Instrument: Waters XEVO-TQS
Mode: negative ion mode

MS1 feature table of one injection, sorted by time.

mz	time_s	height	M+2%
256.462	282	1.5e6	-
398.579	282	1.4e6	-
156.719	282	1.3e6	-
88.662	282	1.2e6	-
284.438	282	1.2e6	-
298.906	282	1.1e6	-
172.532	282	8.1e5	-
116.576	285	1.8e6	-
399.219	285	1.6e6	-
116.512	285	1.6e6	-
248.780	285	1.5e6	-
116.704	287	2.0e6	-
171.636	287	2.0e6	-
119.137	287	1.7e6	-
158.960	287	1.2e6	-
88.726	287	9.5e5	-
94.616	287	9.2e5	-
197.052	287	8.1e5	-
479.555	290	2.1e6	-
498.439	290	1.7e6	-
172.020	290	1.6e6	-
284.054	290	1.5e6	-
95.128	290	1.2e6	-
172.404	290	1.1e6	-
114.400	290	1.0e6	-
172.084	293	1.8e6	-
119.073	293	1.7e6	-
117.281	293	1.1e6	-
135.783	295	2.1e6	-
128.229	295	1.7e6	-
498.951	295	1.6e6	-
179.703	295	1.5e6	-
59.402	295	1.4e6	-
136.744	295	1.2e6	-
127.845	295	1.2e6	-
169.075	295	1.1e6	-
117.217	298	2.2e6	-
136.936	298	2.1e6	-
398.899	298	1.7e6	-
451.006	298	1.5e6	-
